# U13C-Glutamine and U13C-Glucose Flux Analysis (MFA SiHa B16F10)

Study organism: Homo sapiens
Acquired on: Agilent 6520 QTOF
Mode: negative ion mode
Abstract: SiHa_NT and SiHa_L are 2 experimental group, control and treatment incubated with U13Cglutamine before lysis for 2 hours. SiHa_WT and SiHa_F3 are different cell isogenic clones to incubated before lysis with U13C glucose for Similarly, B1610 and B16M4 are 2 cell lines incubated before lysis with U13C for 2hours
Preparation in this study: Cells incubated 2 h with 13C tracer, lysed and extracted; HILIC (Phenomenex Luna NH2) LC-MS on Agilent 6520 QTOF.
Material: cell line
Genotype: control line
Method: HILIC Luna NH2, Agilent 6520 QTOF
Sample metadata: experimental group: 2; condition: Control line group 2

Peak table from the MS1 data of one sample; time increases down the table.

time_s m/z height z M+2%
116 253.021 3.1e3 - -
116 192.903 1.4e3 - -
116 61.990 1.2e3 - -
116 137.937 9.6e2 - -
116 377.185 9.5e2 - -
117 274.053 2.2e3 - -
117 233.048 2.2e3 - -
117 304.061 2.1e3 - -
117 288.910 1.7e3 - -
117 388.135 1.5e3 - -
118 325.024 3.4e3 - -
118 345.093 2.7e3 - -
118 331.104 1.7e3 - -
118 334.143 1.6e3 - -
118 291.100 1.5e3 - -
118 432.257 1.4e3 - -
118 270.888 1.1e3 - -
118 404.227 1.0e3 - -
118 214.917 1.0e3 - -
119 325.020 3.5e3 - -
119 234.923 2.0e3 - -
119 306.072 1.3e3 - -
119 475.291 1.2e3 - -
120 286.912 3.5e3 - -
120 233.925 2.0e3 - -
120 318.148 1.5e3 - -
120 254.960 1.4e3 - -
120 389.122 1.3e3 - -
120 277.121 1.1e3 - -
120 332.099 1.1e3 - -
121 141.017 2.9e3 - -
121 391.281 1.9e3 - -
121 192.069 1.6e3 - -
121 461.283 1.3e3 - -
121 232.063 9.8e2 - -
122 304.064 2.0e3 - -
122 310.902 1.7e3 1 -
122 288.068 1.4e3 - -
123 263.011 1.2e3 - -
123 176.929 1.2e3 - -
123 489.289 1.2e3 - -
125 361.191 1.3e3 - -
126 432.263 1.5e3 - -
126 421.144 1.4e3 - -
126 270.883 9.8e2 - -
127 176.983 2.2e3 - -
127 246.939 1.5e3 - -
128 194.939 2.9e3 - -
128 447.194 1.4e3 - -
128 461.288 1.4e3 - -
128 339.039 1.2e3 - -
129 447.274 1.5e3 - -
129 494.305 9.7e2 - -
129 418.246 9.5e2 - -
130 416.268 1.8e3 - -
130 254.957 1.3e3 - -
131 249.034 1.7e3 - -
131 263.101 1.4e3 - -
131 489.286 1.2e3 - -
131 607.384 9.9e2 - -
132 449.177 1.3e3 - -
132 404.229 1.1e3 - -
133 695.316 1.2e3 - -
134 433.281 1.5e3 - -
134 413.195 1.2e3 - -
134 304.168 1.1e3 - -
135 459.301 1.1e3 - -
135 259.112 1.1e3 - -
135 519.327 1.1e3 - -
136 447.270 1.9e3 - -
137 421.144 2.6e3 - -
137 157.123 2.4e3 - -
137 242.175 1.4e3 - -
137 475.301 1.4e3 - -
138 343.170 3.5e3 1 -
138 219.174 2.8e3 - -
138 168.963 2.5e3 - -
138 281.055 2.0e3 - -
138 123.011 1.8e3 - -
138 176.981 1.3e3 - -
138 433.195 9.8e2 - -
139 263.097 1.5e3 - -
139 217.038 1.3e3 - -
140 423.142 1.0e3 - -
141 150.935 2.2e3 - -
141 442.139 1.2e3 - -
142 447.189 2.5e3 - -
142 178.086 2.1e3 - -
142 345.282 1.9e3 - -
142 413.200 1.5e3 - -
143 152.931 1.6e3 - -
143 279.124 1.5e3 - -
143 206.163 1.4e3 - -
143 167.062 1.0e3 - -
143 385.168 1.0e3 - -
144 406.302 1.1e3 - -
146 793.308 2.7e3 1 36
146 401.326 2.4e3 - -
146 417.326 1.5e3 - -
146 632.632 1.3e3 1 -
